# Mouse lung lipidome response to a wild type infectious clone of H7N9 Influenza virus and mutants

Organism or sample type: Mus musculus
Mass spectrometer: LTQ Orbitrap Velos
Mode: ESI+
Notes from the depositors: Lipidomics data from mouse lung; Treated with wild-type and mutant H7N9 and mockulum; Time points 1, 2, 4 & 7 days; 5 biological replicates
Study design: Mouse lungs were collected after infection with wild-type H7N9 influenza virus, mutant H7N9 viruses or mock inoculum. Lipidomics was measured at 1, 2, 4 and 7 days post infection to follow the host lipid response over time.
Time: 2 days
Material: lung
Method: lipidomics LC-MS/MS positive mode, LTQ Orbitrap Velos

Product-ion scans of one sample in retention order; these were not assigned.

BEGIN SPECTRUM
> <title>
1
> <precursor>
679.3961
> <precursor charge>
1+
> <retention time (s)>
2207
#m/z	relative abundance
184.0506	4
194.9789	2
299.2451	2
317.1389	3
423.2192	2
494.4075	2
549.4369	2
567.4138	3
581.4860	3
589.4014	1
591.0634	2
605.5760	2
615.9189	3
616.6105	2
618.1020	3
619.5737	4
621.3923	100
633.6090	6
634.5457	5
647.5658	3
661.3243	20
662.5031	10
END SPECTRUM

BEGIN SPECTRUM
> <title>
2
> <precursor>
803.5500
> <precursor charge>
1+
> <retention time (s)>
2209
#m/z	relative abundance
98.1146	5
151.8602	5
184.0722	100
185.0751	10
219.1728	63
220.1764	49
270.7613	5
316.3003	5
416.0139	6
430.3333	5
447.3897	5
493.3076	5
END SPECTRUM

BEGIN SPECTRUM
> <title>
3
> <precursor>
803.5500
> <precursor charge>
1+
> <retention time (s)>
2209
#m/z	relative abundance
183.9830	3
203.0520	9
204.0633	5
205.0457	2
219.0909	100
220.0712	77
221.0689	21
505.2914	2
506.2117	1
560.1927	1
561.3145	2
562.2836	3
617.2959	2
618.5134	6
673.1139	2
674.3868	2
729.3207	5
730.4424	16
743.5668	4
784.2794	3
785.6519	27
786.5366	63
END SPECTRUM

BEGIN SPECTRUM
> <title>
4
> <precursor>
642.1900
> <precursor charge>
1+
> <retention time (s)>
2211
#m/z	relative abundance
222.9699	9
281.0508	14
282.1720	8
283.0583	13
297.0961	18
298.1859	8
299.1393	22
355.1583	36
356.1463	7
357.1099	6
371.1458	47
375.0682	6
445.0432	25
456.4132	5
577.0819	8
593.1357	100
595.3514	5
596.5890	15
597.3071	28
607.3410	9
623.5740	10
624.5033	10
END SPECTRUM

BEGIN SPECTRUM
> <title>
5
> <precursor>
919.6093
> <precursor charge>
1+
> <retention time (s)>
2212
#m/z	relative abundance
302.9195	81
386.1515	17
592.4013	19
633.3551	23
635.3821	15
643.4579	15
645.4653	20
648.4911	32
652.6414	14
655.2075	18
673.9473	15
704.4082	38
757.7075	17
765.4873	32
770.5074	15
807.5050	27
819.7872	18
832.5135	21
833.6279	15
845.4836	29
875.6924	24
901.5951	100
END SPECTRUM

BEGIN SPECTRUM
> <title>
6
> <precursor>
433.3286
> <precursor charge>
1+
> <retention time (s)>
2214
#m/z	relative abundance
85.1080	28
127.0454	44
141.0748	57
148.9570	23
166.9934	1
275.0763	100
289.0555	100
289.8772	1
293.1041	17
307.1528	20
320.8971	4
322.8962	3
415.4602	2
END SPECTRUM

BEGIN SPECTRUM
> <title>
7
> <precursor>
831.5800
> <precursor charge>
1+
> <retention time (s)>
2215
#m/z	relative abundance
101.0555	2
130.0374	2
131.8694	2
133.8315	2
184.0721	31
195.0353	6
209.0003	2
217.8484	3
219.1732	100
220.1765	77
221.1794	15
259.7922	2
283.0180	11
322.7322	2
323.7602	3
364.8706	2
377.2912	2
392.7410	2
526.9913	3
549.4830	2
736.0506	2
807.9753	2
END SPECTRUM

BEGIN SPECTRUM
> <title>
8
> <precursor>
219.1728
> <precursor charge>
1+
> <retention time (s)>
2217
#m/z	relative abundance
81.0920	3
89.0560	13
107.1040	3
121.1343	7
123.0886	9
125.1604	4
135.0963	20
137.1570	6
145.1243	58
149.1097	15
157.1183	5
159.0153	22
161.1781	14
163.0957	31
173.1595	10
177.1509	30
177.9584	11
191.1516	15
201.1802	56
202.0656	27
203.0199	100
203.9118	12
END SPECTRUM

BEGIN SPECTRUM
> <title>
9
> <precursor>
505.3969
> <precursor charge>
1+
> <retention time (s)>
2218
#m/z	relative abundance
123.1071	7
281.0983	24
281.9902	6
283.0187	22
319.2288	7
341.2143	8
375.3114	8
401.0709	10
406.1682	6
417.2316	18
418.1020	6
424.2297	6
445.1712	19
447.2994	15
448.2763	14
460.1665	57
461.0435	6
470.5395	7
487.3339	100
488.3349	21
489.0164	17
496.8650	10
END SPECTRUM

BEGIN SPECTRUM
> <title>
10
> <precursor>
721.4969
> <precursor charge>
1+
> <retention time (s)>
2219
#m/z	relative abundance
184.0056	100
185.0167	21
281.2828	8
383.2034	7
533.3414	8
549.5245	12
578.5708	19
589.6449	8
594.6003	8
595.6495	10
605.3885	10
621.3434	9
622.4681	39
623.5568	15
647.6084	10
658.6200	15
662.5613	18
663.6031	12
676.9430	10
685.8689	9
703.4314	31
704.7781	9
END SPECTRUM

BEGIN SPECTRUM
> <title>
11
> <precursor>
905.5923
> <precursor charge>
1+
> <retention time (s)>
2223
#m/z	relative abundance
282.9915	2
287.0296	3
314.3174	1
599.5815	24
600.5526	100
601.3237	5
623.5668	1
645.6307	15
646.6167	1
663.5254	1
765.6066	2
818.5342	1
860.6700	2
END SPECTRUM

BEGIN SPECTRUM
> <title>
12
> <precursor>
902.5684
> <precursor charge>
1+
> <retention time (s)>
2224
#m/z	relative abundance
94.8893	3
97.8795	3
138.1405	4
184.0711	8
268.9805	6
286.9888	100
305.0004	11
307.8473	4
323.9974	3
349.2049	5
399.3247	4
437.2000	12
437.4578	3
463.2212	5
485.1983	13
509.1135	3
579.2719	3
632.3420	4
647.2397	5
702.4152	3
786.6458	4
878.8623	3
END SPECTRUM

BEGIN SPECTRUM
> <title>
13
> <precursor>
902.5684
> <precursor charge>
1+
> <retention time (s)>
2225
#m/z	relative abundance
286.9842	100
455.4411	10
456.4180	2
469.4933	4
470.3664	11
599.5658	4
603.6318	2
625.4396	3
639.6326	7
642.6320	2
647.3195	6
717.6925	3
741.6249	4
813.6342	2
815.4917	6
839.6049	2
842.5144	7
843.5941	3
844.6993	3
873.5031	2
884.8507	13
885.5820	7
END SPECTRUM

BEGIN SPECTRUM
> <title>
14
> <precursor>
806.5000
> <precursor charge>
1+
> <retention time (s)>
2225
#m/z	relative abundance
152.0060	7
184.0724	18
219.1732	5
241.1551	5
370.1721	26
588.3378	18
806.5038	100
END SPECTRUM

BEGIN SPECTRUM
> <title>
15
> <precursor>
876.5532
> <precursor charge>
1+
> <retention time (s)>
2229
#m/z	relative abundance
235.1983	19
366.2704	25
513.2700	30
577.6117	30
603.6556	23
615.7297	52
616.5048	51
632.5903	90
655.5314	18
658.5355	25
673.4182	24
690.0210	20
691.7958	86
765.5219	23
789.5746	95
795.5457	20
798.7079	19
822.6447	20
831.6429	28
841.5259	31
858.5161	100
859.8246	44
END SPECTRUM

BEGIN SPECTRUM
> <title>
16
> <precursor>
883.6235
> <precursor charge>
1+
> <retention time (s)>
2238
#m/z	relative abundance
283.0275	19
284.1040	6
285.1375	2
313.2901	3
367.3298	2
576.6084	2
577.6638	3
600.6844	2
601.5383	6
621.6091	13
622.5737	21
623.5878	100
624.5466	6
641.5839	2
698.5673	7
765.6270	6
796.1053	2
796.7229	3
797.5760	3
823.5616	3
853.6401	2
865.8900	4
END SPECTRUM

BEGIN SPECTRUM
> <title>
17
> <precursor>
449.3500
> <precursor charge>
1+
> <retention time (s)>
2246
#m/z	relative abundance
100.1014	14
141.0726	97
142.0732	78
143.0908	19
149.0419	9
149.9641	10
167.1191	6
167.9934	6
289.0583	27
290.1446	68
291.2089	70
307.1298	27
308.1551	99
309.1783	100
313.2560	41
389.2540	4
393.0871	25
404.1160	12
405.1766	5
413.3734	4
431.2452	39
432.8938	9
END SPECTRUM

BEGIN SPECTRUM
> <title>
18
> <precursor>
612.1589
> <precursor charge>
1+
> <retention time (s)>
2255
#m/z	relative abundance
149.0433	7
202.7709	2
204.8522	2
221.0820	10
223.0622	40
225.0412	12
281.0498	50
285.0085	15
286.0089	5
287.0068	5
292.2931	2
297.0828	4
299.0604	67
301.0573	3
355.0680	100
356.0691	11
357.0663	26
402.9756	5
408.6821	2
417.0284	5
552.5406	2
END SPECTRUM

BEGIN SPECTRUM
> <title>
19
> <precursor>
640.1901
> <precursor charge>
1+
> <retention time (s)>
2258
#m/z	relative abundance
281.1345	100
283.1898	7
297.1583	82
298.9818	30
341.3747	6
353.3155	5
355.0933	59
371.2346	8
373.1808	15
455.3481	18
543.4067	8
559.5817	6
576.6533	15
577.4733	22
582.4576	8
583.4969	8
584.3511	11
594.1050	16
595.2658	71
621.4181	18
622.4248	31
623.5973	16
END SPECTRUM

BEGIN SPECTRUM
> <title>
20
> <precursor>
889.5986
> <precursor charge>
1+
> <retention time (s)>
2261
#m/z	relative abundance
408.1709	36
468.1785	14
551.8606	14
625.6039	17
629.5551	21
630.6370	17
645.4868	15
649.1267	15
692.1562	19
703.7504	22
704.6283	71
717.3916	18
748.7311	22
770.5597	17
787.4893	28
802.6262	37
829.1992	21
843.5679	15
844.5140	43
845.9061	19
871.5780	100
872.5649	20
END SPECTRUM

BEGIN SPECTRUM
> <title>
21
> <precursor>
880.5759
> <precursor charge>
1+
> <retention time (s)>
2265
#m/z	relative abundance
258.0948	5
287.0083	5
287.9861	2
575.5336	100
576.4162	2
621.5830	4
623.6184	11
624.3766	2
626.4307	2
630.4878	3
695.6350	4
759.5763	3
779.5789	6
784.6675	3
793.5919	25
821.6145	2
823.0537	2
835.7191	2
845.1379	2
862.5216	6
863.6616	2
880.5880	6
END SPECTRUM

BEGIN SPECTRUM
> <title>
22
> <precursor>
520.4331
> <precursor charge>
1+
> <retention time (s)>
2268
#m/z	relative abundance
123.1472	10
155.0932	12
169.1139	7
252.8439	8
287.2709	6
390.1934	7
415.2857	11
430.1683	6
439.3879	14
446.3815	6
447.3906	13
457.2673	27
460.4367	17
462.3587	7
463.3629	9
474.6820	10
475.3248	100
501.5210	13
502.4716	71
503.3655	66
504.2886	28
505.2467	24
END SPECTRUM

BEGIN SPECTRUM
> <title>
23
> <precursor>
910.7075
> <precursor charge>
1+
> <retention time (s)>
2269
#m/z	relative abundance
283.0142	17
429.2083	11
430.2071	11
431.1527	11
575.3841	9
623.5938	9
648.0365	35
648.6914	30
649.6119	42
650.5513	100
651.6174	33
725.6326	30
765.5740	24
823.6794	15
824.5909	12
825.5436	27
850.6838	12
851.7605	13
852.6814	15
874.6414	30
892.6561	61
893.6021	16
END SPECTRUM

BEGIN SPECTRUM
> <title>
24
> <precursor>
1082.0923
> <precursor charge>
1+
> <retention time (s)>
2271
#m/z	relative abundance
312.1642	1
568.6012	2
573.0903	27
574.6190	1
601.0485	55
611.7832	1
619.1173	2
623.6278	1
816.5891	2
818.5349	2
832.7341	1
905.4412	1
921.3992	2
929.6943	2
951.8770	2
963.8147	1
967.8241	2
987.9767	1
1051.9198	1
1063.5602	3
1065.0476	100
1066.1315	4
END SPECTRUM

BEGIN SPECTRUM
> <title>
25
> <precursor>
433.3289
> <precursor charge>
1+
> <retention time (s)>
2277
#m/z	relative abundance
99.1016	12
127.0914	37
141.0914	59
149.0168	55
269.0382	1
272.9302	1
275.1655	100
275.9450	1
287.7400	4
289.1257	100
293.1777	13
307.1927	16
320.9673	9
322.0820	1
322.9835	6
414.7198	2
415.3575	5
416.3322	1
END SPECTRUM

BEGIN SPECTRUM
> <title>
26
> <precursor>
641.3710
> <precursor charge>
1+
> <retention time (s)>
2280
#m/z	relative abundance
194.9286	100
196.0219	27
223.0567	15
280.9931	13
283.1211	10
299.0392	9
355.0759	28
371.1468	55
372.1886	8
445.0340	39
544.5123	11
561.4935	8
576.2294	8
579.3240	30
584.4477	10
593.0593	86
597.3259	23
606.7327	10
607.3990	26
623.6215	13
624.5089	44
625.5754	15
END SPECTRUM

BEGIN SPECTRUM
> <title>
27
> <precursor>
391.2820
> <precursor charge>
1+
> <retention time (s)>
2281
#m/z	relative abundance
71.1034	12
113.0740	34
148.9486	97
166.9836	23
233.1145	1
259.9432	2
261.0647	19
279.0966	100
279.8545	1
289.1356	1
328.2706	2
331.2348	2
333.3409	1
345.4057	1
346.2097	3
355.3777	1
373.4122	8
374.3718	1
END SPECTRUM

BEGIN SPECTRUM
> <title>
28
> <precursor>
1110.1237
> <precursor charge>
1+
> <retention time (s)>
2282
#m/z	relative abundance
431.3868	33
443.3448	37
485.1273	64
602.2109	34
647.1363	33
713.2928	63
742.7157	39
798.9838	50
924.7382	62
929.7245	100
935.7544	53
936.4913	36
946.6801	36
958.3209	37
961.7734	45
979.4727	77
1036.4053	35
1049.8848	60
1052.7883	32
1077.0084	43
1091.9712	75
1092.7971	44
END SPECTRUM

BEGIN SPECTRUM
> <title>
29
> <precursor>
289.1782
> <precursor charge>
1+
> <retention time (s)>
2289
#m/z	relative abundance
106.1368	29
107.1175	19
125.1088	9
149.1977	9
151.1029	10
177.1735	17
179.1391	9
191.2197	15
208.0168	7
225.0386	18
227.1833	16
229.1988	22
230.1764	8
231.1624	11
243.2170	12
244.2386	17
247.1780	21
253.2183	15
257.3061	8
258.9409	10
271.1611	100
272.2230	38
END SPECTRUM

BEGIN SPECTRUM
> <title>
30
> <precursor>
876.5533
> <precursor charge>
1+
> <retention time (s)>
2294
#m/z	relative abundance
122.9094	6
129.1170	5
163.9117	6
184.0722	39
198.9729	100
213.2225	6
216.9838	10
303.0619	7
311.6686	6
338.8077	6
342.7651	6
405.9585	6
447.8373	5
447.8537	5
513.2639	9
755.8036	6
791.4743	66
816.1558	6
END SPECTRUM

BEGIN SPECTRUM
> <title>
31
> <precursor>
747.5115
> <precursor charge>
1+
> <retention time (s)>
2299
#m/z	relative abundance
184.0612	25
185.0434	6
301.0797	8
337.4063	9
353.2763	3
419.5170	3
434.1745	4
463.3515	4
467.3599	3
469.4271	13
473.2867	3
491.3531	3
537.9424	3
575.5168	100
606.6379	9
636.5763	3
649.6135	18
685.4626	5
688.7974	4
702.7052	4
729.6423	38
730.5833	8
END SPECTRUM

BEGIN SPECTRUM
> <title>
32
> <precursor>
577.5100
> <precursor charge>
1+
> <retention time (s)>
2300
#m/z	relative abundance
149.0510	20
151.1147	16
161.1947	15
163.1110	19
175.1600	17
176.1182	19
177.1139	17
237.1628	17
239.2526	62
240.2321	57
241.2275	23
246.2207	23
263.2523	70
264.2031	100
265.2390	57
319.2644	73
320.2588	99
321.2914	63
502.5638	22
503.6053	54
521.5117	27
559.4777	28
END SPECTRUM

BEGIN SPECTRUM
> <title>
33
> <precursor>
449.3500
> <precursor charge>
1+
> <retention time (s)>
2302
#m/z	relative abundance
85.0590	38
87.1198	3
99.0649	27
141.0649	100
142.0276	87
143.0347	19
148.9455	6
150.0035	5
150.9329	3
289.1530	46
290.1080	100
291.1060	96
307.2447	11
308.1678	40
309.1577	51
309.8543	3
313.3204	10
389.4150	3
391.3183	2
392.8717	2
431.2989	10
449.3517	5
END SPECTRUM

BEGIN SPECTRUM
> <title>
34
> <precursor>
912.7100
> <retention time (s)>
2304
#m/z	relative abundance
286.8204	14
369.3495	13
582.2380	13
599.6155	21
628.4131	20
642.4861	13
649.6278	100
652.7178	56
653.5494	15
727.7072	88
740.5317	16
791.5463	14
792.6215	49
793.6313	20
799.2985	13
814.6079	13
825.5797	14
852.7275	22
855.0090	20
880.5574	16
894.5399	52
895.7203	48
END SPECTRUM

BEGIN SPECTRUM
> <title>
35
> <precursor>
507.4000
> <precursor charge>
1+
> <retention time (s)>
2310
#m/z	relative abundance
141.1002	5
155.1167	19
156.0685	12
195.0876	7
225.0667	6
253.0344	8
289.1394	7
303.1610	6
307.1720	6
308.2460	8
349.3922	7
444.3960	8
445.3530	5
447.3289	21
448.4381	31
450.3098	5
462.2952	100
471.5560	9
472.4235	6
477.5285	6
489.5041	81
490.5253	16
END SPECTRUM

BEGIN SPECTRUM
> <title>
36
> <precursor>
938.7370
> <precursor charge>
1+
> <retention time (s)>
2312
#m/z	relative abundance
384.6938	29
437.1228	23
476.5423	24
535.5107	46
548.1270	23
599.5399	48
643.2150	24
678.7764	28
683.1095	24
704.6210	24
791.4083	24
792.7145	29
793.6954	50
803.6392	32
807.3915	22
835.4916	22
854.5350	24
882.7196	30
893.8828	23
903.6072	27
920.8132	100
921.6852	40
END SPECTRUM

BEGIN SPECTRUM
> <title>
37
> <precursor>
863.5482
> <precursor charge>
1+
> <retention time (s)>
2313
#m/z	relative abundance
599.6741	20
600.5174	100
603.5690	3
607.4968	3
619.6709	4
638.0421	3
656.7164	3
659.5630	3
664.6459	8
677.5815	3
678.7091	33
710.4585	4
753.5699	4
775.5006	4
776.6328	16
789.5245	3
802.4355	3
817.8246	3
825.5728	5
827.6609	3
845.6252	13
846.6823	6
END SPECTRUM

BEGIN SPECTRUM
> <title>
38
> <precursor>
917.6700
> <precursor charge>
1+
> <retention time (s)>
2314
#m/z	relative abundance
469.3273	61
470.3103	100
471.3217	53
472.2022	2
732.7002	1
899.6553	3
END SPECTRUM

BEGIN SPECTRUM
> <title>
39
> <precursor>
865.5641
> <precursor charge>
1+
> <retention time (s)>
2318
#m/z	relative abundance
429.1453	8
577.5804	31
601.4878	13
602.8318	10
605.5699	10
610.3636	17
651.3438	8
666.5596	12
680.6564	100
693.3265	16
748.6127	9
751.8364	8
777.5771	8
783.7134	9
805.5458	9
806.7325	18
807.5660	25
829.6447	19
833.7740	13
834.5413	10
847.6191	43
848.5601	10
END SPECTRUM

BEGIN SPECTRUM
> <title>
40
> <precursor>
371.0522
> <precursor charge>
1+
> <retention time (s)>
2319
#m/z	relative abundance
128.9856	9
147.0459	6
161.0930	1
195.0122	26
203.0674	3
237.1454	2
241.0428	7
253.1222	2
259.1798	27
268.3045	3
269.0450	3
287.0634	2
295.0817	12
310.9394	8
313.0033	3
325.2980	2
326.2345	3
329.0097	100
329.9391	2
353.1264	25
355.0230	17
355.6756	1
END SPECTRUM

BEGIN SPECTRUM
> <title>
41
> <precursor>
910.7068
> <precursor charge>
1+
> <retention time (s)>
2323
#m/z	relative abundance
315.2631	15
431.2145	20
518.3118	13
575.7596	16
581.6356	14
603.5145	17
604.5417	12
609.3343	24
634.3715	14
648.6757	23
650.6447	35
651.6200	21
696.6975	17
743.8247	14
782.7266	12
791.5508	100
792.5209	28
839.6232	20
850.4015	19
874.8173	15
892.6772	16
893.7629	30
END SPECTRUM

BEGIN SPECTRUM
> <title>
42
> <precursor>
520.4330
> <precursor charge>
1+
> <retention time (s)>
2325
#m/z	relative abundance
151.1255	8
155.0630	16
169.1120	8
184.1097	12
282.2439	10
289.1789	7
390.3542	9
419.2764	8
423.3025	7
439.3723	14
441.1271	11
447.4659	29
457.2500	41
460.3528	10
461.3596	12
474.3748	8
475.3517	100
476.3640	10
501.5875	16
502.4727	78
503.4305	89
511.7739	13
END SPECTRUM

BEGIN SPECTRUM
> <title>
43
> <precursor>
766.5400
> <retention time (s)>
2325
#m/z	relative abundance
183.9180	4
184.0721	78
198.9729	5
216.7640	3
249.7866	3
252.1600	3
308.2895	3
311.2569	5
313.2722	8
317.2466	3
329.2605	3
382.2137	4
410.4220	3
421.8580	3
435.6667	3
456.0205	3
459.2440	4
549.4838	100
625.5164	8
627.8878	3
627.9690	3
END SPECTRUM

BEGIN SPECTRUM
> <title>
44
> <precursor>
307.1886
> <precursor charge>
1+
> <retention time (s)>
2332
#m/z	relative abundance
85.0999	18
99.1373	9
141.0540	26
148.9324	100
166.9220	30
247.1933	1
271.2418	1
289.0744	27
END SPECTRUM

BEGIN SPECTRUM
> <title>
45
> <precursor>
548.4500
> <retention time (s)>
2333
#m/z	relative abundance
123.0735	9
195.2102	10
219.1642	11
237.2125	33
239.2075	17
270.1963	13
313.3366	17
348.3271	23
363.3237	6
385.2675	7
443.3368	13
448.4246	34
449.3280	90
461.2092	11
467.2646	8
475.4200	8
485.3109	13
488.4525	9
503.3421	30
530.4063	100
531.3712	22
548.4439	34
END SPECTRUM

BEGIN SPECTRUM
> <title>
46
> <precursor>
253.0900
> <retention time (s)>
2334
#m/z	relative abundance
81.0200	2
123.1415	4
137.0790	4
143.0972	3
149.1264	4
151.0830	3
153.1696	3
155.0951	5
169.0982	10
175.1341	6
179.1373	9
193.0909	16
195.0207	86
196.9655	7
209.2377	6
211.0059	90
211.9789	3
217.2726	24
218.1990	2
225.2672	3
235.1989	100
235.9784	4
END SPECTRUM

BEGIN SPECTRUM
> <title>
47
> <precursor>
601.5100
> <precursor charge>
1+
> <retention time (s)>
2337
#m/z	relative abundance
145.0819	3
161.0598	4
163.0981	6
175.1540	5
201.1744	5
203.1233	8
239.2790	7
263.3275	9
265.2523	12
269.2899	5
270.3294	7
271.2302	7
313.2878	61
314.3008	100
315.2836	65
319.3403	10
345.2517	21
527.6920	8
541.3842	3
545.6013	4
583.5352	14
584.4638	3
END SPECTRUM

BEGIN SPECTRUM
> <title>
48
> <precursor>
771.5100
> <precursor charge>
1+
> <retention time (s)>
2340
#m/z	relative abundance
176.9454	2
194.9496	23
195.9015	4
196.8840	4
221.8921	2
343.2403	1
433.2834	6
449.3620	2
459.2597	8
575.5735	4
576.5061	5
577.5297	28
597.4950	9
598.4935	11
599.5232	100
600.4980	3
617.4957	5
630.7117	2
673.5835	4
700.6222	2
712.5011	5
753.6077	8
END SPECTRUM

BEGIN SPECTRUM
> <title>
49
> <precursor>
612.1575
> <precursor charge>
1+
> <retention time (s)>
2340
#m/z	relative abundance
149.0440	70
167.0538	13
221.0833	55
223.0659	35
225.0414	35
239.0936	25
241.0900	13
268.9937	12
281.0493	66
283.0463	20
285.0080	100
286.0076	37
287.0047	68
299.0600	76
300.0597	14
301.0586	21
355.0677	98
356.0695	27
357.0655	71
400.9836	15
402.9819	28
420.9868	13
END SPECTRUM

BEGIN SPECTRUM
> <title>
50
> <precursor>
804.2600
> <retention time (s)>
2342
#m/z	relative abundance
184.0673	6
207.0435	4
223.0756	6
266.9574	8
281.0056	43
297.0396	15
341.0737	14
355.0304	39
371.0700	56
389.0126	7
418.2360	4
419.3543	4
429.0862	55
445.1035	49
503.0802	100
519.0929	23
605.6154	6
619.5732	14
740.0428	5
741.1851	59
785.6121	7
786.6759	8
END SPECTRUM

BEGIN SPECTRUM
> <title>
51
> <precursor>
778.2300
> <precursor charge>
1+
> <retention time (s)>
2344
#m/z	relative abundance
184.0104	5
280.9823	12
283.0591	6
297.0342	5
355.0887	11
356.0966	7
357.1063	8
371.0751	14
372.0690	11
373.0557	15
429.1165	9
430.0185	7
431.0660	15
445.1910	8
447.1636	11
503.1409	12
504.1185	12
505.0760	30
521.2062	9
606.6129	7
742.3452	19
743.1715	100
END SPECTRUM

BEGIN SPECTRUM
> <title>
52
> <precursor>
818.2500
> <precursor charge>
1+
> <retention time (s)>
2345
#m/z	relative abundance
183.9919	23
198.9639	4
575.5345	4
576.3861	5
599.6294	25
600.5386	100
601.5165	99
602.1669	7
632.6058	24
633.6621	94
645.5238	26
646.5073	18
653.2242	7
741.6882	4
743.8038	4
756.7678	4
759.5679	6
772.6208	5
773.4420	6
799.8099	16
800.7144	15
801.6204	8
END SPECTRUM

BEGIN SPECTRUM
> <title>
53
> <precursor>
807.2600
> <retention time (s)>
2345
#m/z	relative abundance
184.0214	47
281.0372	25
282.0706	21
283.1018	19
355.1916	21
356.1342	19
357.1395	20
371.1219	28
372.1594	24
373.0818	35
430.1800	21
431.1898	30
432.1803	28
447.2110	37
448.1530	22
503.0402	19
504.1825	39
505.1574	48
506.1096	73
522.1498	21
744.1910	100
751.4204	39
END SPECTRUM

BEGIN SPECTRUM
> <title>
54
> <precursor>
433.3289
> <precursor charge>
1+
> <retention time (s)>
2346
#m/z	relative abundance
85.1131	25
99.0789	11
127.0220	50
141.0627	51
148.9385	38
208.9643	2
210.8846	2
275.0479	100
275.9464	2
287.1005	2
289.0424	99
293.0773	23
307.1198	24
318.8933	2
320.8283	22
321.9417	2
322.8506	16
345.0087	4
388.2726	2
414.4013	2
415.3299	10
416.2852	2
END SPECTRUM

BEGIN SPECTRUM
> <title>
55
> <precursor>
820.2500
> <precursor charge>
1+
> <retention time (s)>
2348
#m/z	relative abundance
93.0697	1
95.0856	2
97.1012	2
102.0542	2
109.1006	2
120.9655	16
124.0360	6
133.1002	2
176.9916	3
184.0722	35
195.0016	100
196.0038	3
222.0124	93
285.1589	1
313.2723	6
395.7803	1
599.5041	3
621.4808	13
625.5151	9
626.5151	4
647.4969	9
648.4971	3
END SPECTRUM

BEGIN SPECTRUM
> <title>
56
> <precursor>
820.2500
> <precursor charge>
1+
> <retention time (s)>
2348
#m/z	relative abundance
184.0848	5
194.9496	10
196.0119	2
221.9653	30
575.6092	15
576.5757	10
599.6649	3
601.5944	2
602.7175	5
603.6335	2
621.5579	16
625.5380	13
626.6689	6
634.7752	4
635.7617	5
647.5464	100
648.5597	48
665.5706	4
719.4719	22
761.6249	3
801.6996	3
802.7007	6
END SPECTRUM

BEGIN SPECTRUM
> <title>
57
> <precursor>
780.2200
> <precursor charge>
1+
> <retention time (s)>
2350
#m/z	relative abundance
184.0578	9
281.0191	7
283.0694	8
357.1174	10
372.1795	7
373.1147	16
374.1526	5
375.0993	6
431.1000	10
432.1894	6
433.1940	7
447.1834	11
448.1444	6
504.2638	8
505.1997	24
506.1291	10
507.1080	21
521.2776	6
523.1595	7
639.6728	8
744.4330	25
745.1677	100
END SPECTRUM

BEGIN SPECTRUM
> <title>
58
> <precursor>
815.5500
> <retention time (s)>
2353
#m/z	relative abundance
183.9868	22
198.9403	3
549.3566	1
599.6321	1
626.6821	1
628.6898	5
629.7659	12
630.6279	100
631.3856	3
643.6946	2
644.6979	1
661.6292	2
717.6940	2
741.5336	3
755.9060	1
786.0929	2
797.9143	11
798.8608	2
END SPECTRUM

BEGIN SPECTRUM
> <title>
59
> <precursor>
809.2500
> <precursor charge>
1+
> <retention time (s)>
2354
#m/z	relative abundance
184.0238	56
281.9512	24
283.0599	23
357.2220	16
358.1029	15
373.1160	17
374.1353	26
431.1601	21
432.2327	27
433.1391	21
447.1857	23
448.1130	33
449.1954	26
505.1609	27
506.1354	60
507.0992	40
508.2215	37
623.7119	82
624.5785	100
746.2185	70
790.6844	14
791.6198	22
END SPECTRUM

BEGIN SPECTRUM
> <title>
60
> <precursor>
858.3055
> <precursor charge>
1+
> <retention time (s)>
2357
#m/z	relative abundance
207.9052	13
283.0059	13
498.3670	4
576.6373	5
597.6418	10
598.7269	5
600.5068	4
601.5900	5
602.4838	3
651.6686	13
655.6078	4
672.6798	4
673.5884	100
757.5864	4
759.8258	3
760.6547	9
770.6418	13
771.5601	56
798.7733	4
822.8135	4
826.8184	5
840.6456	13
END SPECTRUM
